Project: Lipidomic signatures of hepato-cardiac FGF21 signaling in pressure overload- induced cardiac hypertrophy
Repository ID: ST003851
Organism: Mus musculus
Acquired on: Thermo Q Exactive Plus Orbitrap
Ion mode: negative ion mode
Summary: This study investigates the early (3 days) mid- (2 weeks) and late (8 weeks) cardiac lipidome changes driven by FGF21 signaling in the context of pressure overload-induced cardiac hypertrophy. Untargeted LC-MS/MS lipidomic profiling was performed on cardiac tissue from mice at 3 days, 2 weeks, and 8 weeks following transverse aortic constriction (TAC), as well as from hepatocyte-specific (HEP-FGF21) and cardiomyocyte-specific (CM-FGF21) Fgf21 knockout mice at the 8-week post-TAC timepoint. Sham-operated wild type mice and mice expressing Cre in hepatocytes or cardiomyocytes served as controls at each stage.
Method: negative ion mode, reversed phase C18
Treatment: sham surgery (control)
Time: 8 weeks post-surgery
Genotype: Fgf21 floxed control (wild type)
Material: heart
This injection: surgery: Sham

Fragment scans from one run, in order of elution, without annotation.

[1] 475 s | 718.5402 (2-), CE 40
mz,intensity
255.233,100
718.541,23

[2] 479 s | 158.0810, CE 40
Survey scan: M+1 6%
mz,intensity
58.028,22
98.060,4
100.932,4
114.091,7
115.919,100
116.070,26
116.927,5
140.070,6
158.081,10

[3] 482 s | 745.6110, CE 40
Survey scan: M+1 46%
mz,intensity
67.086,7
75.010,6
78.957,20
255.232,39
256.237,28
281.249,100
282.252,79
542.260,7
593.771,9
642.463,8
699.611,8

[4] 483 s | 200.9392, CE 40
mz,intensity
99.924,12
158.892,100
180.991,6
200.940,13

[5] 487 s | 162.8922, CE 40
mz,intensity
91.018,1
92.994,7
94.992,1
118.991,2
119.049,1
142.992,4
145.889,7
162.893,100

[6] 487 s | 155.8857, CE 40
mz,intensity
58.028,3
74.003,1
84.044,5
85.028,1
139.891,11
155.886,100

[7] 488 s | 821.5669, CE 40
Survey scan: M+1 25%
mz,intensity
61.987,100

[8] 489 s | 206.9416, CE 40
mz,intensity
92.994,6
116.995,6
118.992,7
162.982,6
164.895,100
166.992,7
174.860,10
186.999,6
206.942,15

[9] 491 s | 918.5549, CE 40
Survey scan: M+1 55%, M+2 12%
mz,intensity
115.919,100
158.974,27

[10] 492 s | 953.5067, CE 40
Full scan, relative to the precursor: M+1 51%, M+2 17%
mz,intensity
70.035,11
90.922,18
90.932,88
91.930,88
93.946,31
109.940,22
146.922,19
149.936,100
192.928,16
193.927,43
232.054,15
240.757,12
598.554,12
677.450,14
693.551,13

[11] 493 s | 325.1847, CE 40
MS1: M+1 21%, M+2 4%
mz,intensity
183.011,40
197.027,9
325.185,100

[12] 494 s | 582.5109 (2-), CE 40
mz,intensity
88.445,10
93.593,12
97.957,13
102.002,12
119.708,12
153.365,12
158.079,10
177.524,11
197.035,13
237.223,18
280.265,40
295.701,12
341.151,11
536.504,100
1077.481,18

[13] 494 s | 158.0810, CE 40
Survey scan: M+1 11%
mz,intensity
58.028,20
115.919,100
116.070,21
116.927,4
140.070,5
141.889,4
158.081,9

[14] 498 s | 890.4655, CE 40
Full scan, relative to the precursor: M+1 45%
mz,intensity
78.958,100
99.924,34
115.919,14
141.959,8
152.995,11
179.891,24
180.898,13
196.037,7
196.894,42
283.264,34
314.724,6
458.027,7
546.227,30
605.932,6
706.786,7
830.424,10
872.456,12
890.463,27

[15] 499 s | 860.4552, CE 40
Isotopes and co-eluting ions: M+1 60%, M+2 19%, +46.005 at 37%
mz,intensity
78.957,31
99.924,13
115.919,100
116.920,20
141.960,6
158.975,17
159.976,7
179.891,10
196.894,18
253.256,9
257.089,6
392.139,7
516.214,9
764.332,6
860.457,9

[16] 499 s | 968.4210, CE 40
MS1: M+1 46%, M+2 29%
mz,intensity
78.958,47
115.919,100
132.922,6
152.995,6
158.974,27
161.894,5
162.893,29
218.920,5
241.861,7
242.860,38
283.265,11
393.990,5
429.157,5
449.446,5
608.191,12
650.094,5
653.473,6
936.433,78

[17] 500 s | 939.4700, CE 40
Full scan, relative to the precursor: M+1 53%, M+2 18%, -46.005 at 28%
mz,intensity
78.958,100
91.068,6
140.011,8
155.902,8
162.147,7
196.037,17
283.264,13
329.123,8
481.315,8
539.238,18
555.240,13
583.232,27
603.821,9
638.049,7
847.454,19
907.421,10

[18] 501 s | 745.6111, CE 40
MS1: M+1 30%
mz,intensity
78.957,15
79.998,11
80.027,9
255.233,29
256.237,26
281.249,100
282.253,59
302.315,11
306.664,11
345.740,10
652.696,15

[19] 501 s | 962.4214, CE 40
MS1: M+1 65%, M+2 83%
mz,intensity
78.958,57
125.920,7
140.898,9
156.894,47
181.927,7
206.872,7
212.922,8
236.861,63
251.849,7
283.263,11
443.314,7
521.701,7
602.186,16
653.422,7
823.199,8
878.236,8
930.432,100

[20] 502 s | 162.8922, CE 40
mz,intensity
62.934,1
68.994,1
91.017,2
92.994,9
114.999,1
116.919,1
118.992,1
119.049,2
135.044,1
142.992,5
145.890,7
162.893,100

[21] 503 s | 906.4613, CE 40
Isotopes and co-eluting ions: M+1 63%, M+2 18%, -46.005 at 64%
mz,intensity
78.957,100
115.920,21
116.927,29
178.885,8
179.891,32
180.900,13
196.894,47
283.264,12
351.994,8
546.232,65
564.243,9
590.200,22
732.830,9
732.976,8
734.906,8
735.633,9
782.552,9
895.981,9

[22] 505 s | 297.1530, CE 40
mz,intensity
62.962,5
183.011,48
184.019,3
188.995,3
197.027,4
216.008,2
256.986,3
278.820,2
297.153,100

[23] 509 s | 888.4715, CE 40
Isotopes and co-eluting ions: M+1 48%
mz,intensity
78.958,100
96.959,23
97.930,23
134.045,12
152.995,19
177.897,29
178.905,10
194.900,38
283.265,29
348.320,13
544.235,17
563.619,12
614.724,13
828.422,17
832.309,13
870.461,13
888.461,19

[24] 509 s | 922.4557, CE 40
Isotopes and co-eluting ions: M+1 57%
mz,intensity
78.957,100
186.840,35
193.246,37
320.798,44
381.945,44
480.371,50
534.642,43
578.332,45
722.821,45
722.961,42

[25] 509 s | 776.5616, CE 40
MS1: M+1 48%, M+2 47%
mz,intensity
59.958,15
78.958,28
122.038,13
163.929,12
168.811,14
208.982,13
300.993,14
329.250,100
776.563,27

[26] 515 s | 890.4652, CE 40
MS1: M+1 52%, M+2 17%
mz,intensity
78.957,100
99.924,34
114.948,11
115.919,16
141.959,8
152.995,13
178.884,6
179.891,28
180.899,8
196.038,7
196.894,42
283.264,37
419.258,5
546.230,29
564.240,6
830.422,19
872.454,16
890.464,36

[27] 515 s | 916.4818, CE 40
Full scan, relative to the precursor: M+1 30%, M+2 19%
mz,intensity
68.904,19
74.069,22
78.958,100
99.924,27
115.920,19
120.833,20
196.894,37
309.280,26
317.158,20
420.825,22
522.660,21
572.253,34
916.475,42

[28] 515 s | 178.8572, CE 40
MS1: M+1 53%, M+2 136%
mz,intensity
92.994,7
130.992,2
134.986,2
158.987,2
159.005,2
161.885,16
162.893,12
165.905,2
178.858,100

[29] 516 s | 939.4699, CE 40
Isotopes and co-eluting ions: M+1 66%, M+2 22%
mz,intensity
78.958,100
139.907,7
196.037,13
213.155,6
270.969,6
283.264,17
480.309,8
539.244,21
555.238,14
583.233,46
776.521,6
847.448,14

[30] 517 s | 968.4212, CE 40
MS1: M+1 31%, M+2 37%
mz,intensity
68.986,8
78.957,37
93.000,9
112.978,8
115.919,81
154.191,8
158.898,8
158.975,12
161.893,9
162.892,27
241.861,9
242.859,46
283.267,13
382.358,9
936.429,100

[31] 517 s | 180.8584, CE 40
mz,intensity
68.994,2
79.956,4
92.992,4
121.836,1
132.989,3
136.982,5
139.076,1
140.995,3
144.162,1
160.986,1
161.001,3
163.887,8
164.895,4
180.858,100

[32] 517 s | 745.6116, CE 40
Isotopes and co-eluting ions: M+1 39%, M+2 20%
mz,intensity
52.970,39
74.976,43
190.136,41
281.249,90
639.739,54
699.608,100

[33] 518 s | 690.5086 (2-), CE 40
mz,intensity
227.202,4
255.233,100
690.510,28

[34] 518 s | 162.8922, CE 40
mz,intensity
68.994,1
91.017,1
92.994,10
94.993,1
116.920,1
118.992,3
119.049,1
135.044,1
142.992,5
145.890,7
148.053,1
154.146,1
162.893,100

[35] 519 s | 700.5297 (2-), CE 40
mz,intensity
279.233,100
438.298,10
700.527,47

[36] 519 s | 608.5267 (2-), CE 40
mz,intensity
87.811,9
103.241,10
246.673,11
308.296,30
515.299,13
562.522,100
579.586,11
584.664,12
755.429,12

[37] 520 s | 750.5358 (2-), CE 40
mz,intensity
106.263,6
115.919,9
133.521,5
140.010,5
255.234,5
283.265,17
284.266,9
301.217,9
302.221,22
303.225,9
329.250,16
330.253,22
331.255,7
465.311,6
466.325,8
750.540,100

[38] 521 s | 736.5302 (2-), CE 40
mz,intensity
113.604,6
174.888,6
211.854,6
253.617,6
259.245,6
267.464,6
303.233,100
343.065,6
370.947,6
424.421,7
425.919,7
450.297,16
736.532,63
811.593,6
863.764,7
1010.074,6
1169.611,7
1322.797,7

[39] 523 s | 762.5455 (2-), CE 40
mz,intensity
115.858,6
116.983,5
123.128,5
140.011,7
166.748,5
186.750,5
249.696,6
255.234,14
283.242,11
327.233,44
329.249,78
450.301,14
452.316,13
762.546,100
1124.724,8

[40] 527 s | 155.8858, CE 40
mz,intensity
58.028,3
84.044,3
85.028,2
95.858,1
139.891,8
155.886,100

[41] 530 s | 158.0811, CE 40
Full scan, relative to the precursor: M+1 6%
mz,intensity
58.028,27
98.060,6
114.091,9
115.919,100
116.070,33
140.071,8
141.889,5
158.081,14

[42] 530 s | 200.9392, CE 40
mz,intensity
99.924,12
132.990,4
158.892,100
180.992,7
200.939,13

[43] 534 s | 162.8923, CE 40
mz,intensity
62.949,1
68.994,1
91.017,1
92.994,9
94.993,1
114.999,1
118.992,2
119.013,1
119.049,1
142.992,4
145.889,5
162.893,100

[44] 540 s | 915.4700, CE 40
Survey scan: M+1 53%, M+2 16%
mz,intensity
78.958,100
131.170,6
155.902,6
196.037,14
270.967,12
283.265,13
284.267,9
480.310,8
493.469,5
517.366,5
537.228,8
539.242,14
555.240,12
583.233,39
603.201,11
790.845,6
823.458,14
910.143,7

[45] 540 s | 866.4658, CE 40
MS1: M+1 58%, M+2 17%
mz,intensity
78.958,100
99.924,30
114.948,13
115.920,17
141.959,10
152.995,13
179.892,23
180.899,14
181.906,6
196.895,42
283.265,35
303.233,10
546.230,8
556.613,6
764.524,7
806.421,27
848.454,24
866.469,47

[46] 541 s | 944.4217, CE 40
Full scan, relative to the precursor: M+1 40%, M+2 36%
mz,intensity
68.964,6
78.957,43
94.080,6
115.919,44
138.130,7
146.897,8
162.893,28
241.862,8
242.861,39
429.157,9
430.433,6
533.070,7
608.192,15
912.431,100

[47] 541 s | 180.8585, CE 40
mz,intensity
68.994,2
79.956,1
83.049,1
92.993,2
116.995,1
130.992,1
132.989,3
136.982,4
137.060,1
139.076,2
140.995,2
160.984,1
161.001,2
163.887,4
164.895,3
180.858,100

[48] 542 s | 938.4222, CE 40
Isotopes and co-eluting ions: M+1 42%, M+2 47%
mz,intensity
78.957,56
156.895,29
160.203,11
236.861,68
261.892,17
283.265,13
409.140,12
434.235,11
602.192,23
906.434,100

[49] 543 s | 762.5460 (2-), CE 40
mz,intensity
140.011,6
196.038,7
255.233,100
329.249,97
329.284,7
432.292,4
450.300,16
463.153,4
464.308,5
702.547,63
762.546,90
806.335,5
1220.280,5
1369.856,5

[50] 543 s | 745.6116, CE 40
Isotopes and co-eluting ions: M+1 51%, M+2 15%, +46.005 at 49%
mz,intensity
61.987,61
240.943,70
258.786,68
445.653,73
699.611,100

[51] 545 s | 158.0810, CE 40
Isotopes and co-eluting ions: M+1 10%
mz,intensity
58.028,21
99.924,4
114.091,8
115.919,100
116.070,26
116.927,4
140.071,6
158.081,12

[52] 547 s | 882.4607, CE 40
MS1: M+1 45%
mz,intensity
78.958,100
115.920,12
116.927,24
179.892,34
180.900,23
194.879,11
196.895,34
241.215,12
283.264,14
287.060,13
467.982,12
546.228,67
566.200,24

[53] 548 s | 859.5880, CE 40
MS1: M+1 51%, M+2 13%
mz,intensity
115.919,100
116.928,5
158.975,24

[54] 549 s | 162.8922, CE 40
mz,intensity
68.994,1
91.017,2
92.994,8
94.992,1
114.998,1
116.920,4
118.923,1
118.991,1
119.012,1
119.049,1
142.120,1
142.992,5
145.889,7
162.893,100

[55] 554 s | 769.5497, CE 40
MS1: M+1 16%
mz,intensity
78.958,31
283.265,24
284.268,42
285.272,24
303.234,50
304.237,100
305.241,66
306.982,16
482.313,18
769.546,39

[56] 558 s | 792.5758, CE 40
mz,intensity
78.958,24
140.011,9
255.233,10
269.249,4
283.264,57
285.258,5
303.234,7
329.249,100
480.310,8
732.552,4

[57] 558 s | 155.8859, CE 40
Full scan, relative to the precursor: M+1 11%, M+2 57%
mz,intensity
58.028,5
59.012,2
84.044,6
85.028,1
113.925,1
139.891,7
155.886,100

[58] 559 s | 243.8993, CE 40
mz,intensity
61.987,100
99.924,14
100.925,7
115.920,15
158.893,6
159.893,67
197.906,18
200.851,19
243.900,16

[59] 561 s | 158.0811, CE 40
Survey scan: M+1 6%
mz,intensity
58.028,26
98.060,5
114.091,6
115.919,100
116.070,30
140.071,7
158.081,12

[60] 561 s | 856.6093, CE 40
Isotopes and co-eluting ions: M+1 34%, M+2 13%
mz,intensity
78.957,23
130.868,7
132.862,7
257.280,9
279.233,12
283.266,52
305.249,100
308.907,7
309.281,15
352.917,8
409.487,7
796.589,70
820.811,9

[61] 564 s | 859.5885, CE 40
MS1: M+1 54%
mz,intensity
115.919,100
158.974,25

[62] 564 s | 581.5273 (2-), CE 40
mz,intensity
164.308,63
165.138,59
424.333,67
453.052,75
462.661,66
535.519,100
825.200,89

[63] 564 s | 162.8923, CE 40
mz,intensity
68.994,1
91.017,1
92.994,7
94.993,1
114.999,1
116.919,1
118.991,2
119.049,1
121.039,1
135.044,1
142.991,4
145.890,7
162.893,100

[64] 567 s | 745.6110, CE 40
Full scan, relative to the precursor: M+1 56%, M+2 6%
mz,intensity
75.110,15
78.957,20
80.038,14
93.915,16
146.034,15
196.217,14
279.233,54
280.236,100
281.240,54
282.242,21
283.262,20
284.267,31
285.272,28
408.139,16
425.380,16
487.582,18
533.762,16
699.602,19

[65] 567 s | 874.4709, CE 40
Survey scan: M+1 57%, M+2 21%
mz,intensity
61.987,5
78.958,100
99.924,31
114.948,9
115.919,19
116.927,6
141.959,7
179.891,29
180.899,10
196.894,46
267.269,14
327.234,5
403.263,11
530.236,22
548.245,5
814.422,13
856.453,12
874.475,26

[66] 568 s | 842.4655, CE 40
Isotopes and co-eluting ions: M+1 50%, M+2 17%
mz,intensity
59.022,8
78.958,100
79.931,8
99.924,33
115.919,21
179.892,24
196.894,31
220.135,9
251.890,10
279.232,13
283.264,37
327.234,19
599.141,9
774.541,14
782.423,21
782.622,14
842.471,59

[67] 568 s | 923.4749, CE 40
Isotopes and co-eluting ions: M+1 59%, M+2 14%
mz,intensity
78.958,100
82.974,7
113.959,7
135.995,6
137.958,6
139.907,9
155.901,8
276.989,9
464.318,8
521.234,15
523.249,16
538.395,8
539.242,23
567.236,43
665.194,7
738.342,7
807.456,8
831.460,12

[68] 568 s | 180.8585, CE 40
mz,intensity
68.030,1
68.994,2
77.928,1
79.956,3
92.993,4
94.992,1
132.989,2
136.983,5
137.060,1
139.077,1
140.995,1
160.985,1
161.002,1
163.887,5
164.895,3
180.859,100

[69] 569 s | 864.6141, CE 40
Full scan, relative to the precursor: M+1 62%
mz,intensity
76.045,26
78.958,57
105.008,30
129.996,33
227.085,32
327.235,84
494.532,33
804.588,100

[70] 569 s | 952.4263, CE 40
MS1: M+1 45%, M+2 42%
mz,intensity
78.958,47
145.889,6
146.897,6
161.893,7
162.893,24
171.894,5
177.880,5
187.926,4
225.857,9
240.859,4
241.862,8
242.860,35
257.847,6
592.196,15
920.438,100

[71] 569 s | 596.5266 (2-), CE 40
mz,intensity
96.067,9
123.767,8
124.434,9
198.954,9
269.249,13
294.280,23
429.310,9
550.522,100
611.339,9

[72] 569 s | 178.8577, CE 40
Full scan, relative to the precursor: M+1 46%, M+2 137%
mz,intensity
90.997,1
92.994,5
116.920,2
117.936,1
121.028,1
130.992,3
134.987,3
159.005,2
161.885,17
162.893,11
169.955,1
178.858,100

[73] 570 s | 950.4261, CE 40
mz,intensity
78.958,53
121.999,4
143.889,4
144.897,8
159.893,9
160.892,19
175.880,5
223.857,8
239.861,15
240.859,31
590.196,15
918.438,100

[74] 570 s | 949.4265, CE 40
mz,intensity
78.958,57
142.889,5
143.898,10
158.892,7
159.893,32
168.894,5
184.925,5
222.858,12
238.860,11
239.861,49
253.848,4
254.848,10
264.893,4
267.270,6
403.264,4
470.126,4
589.194,14
917.438,100
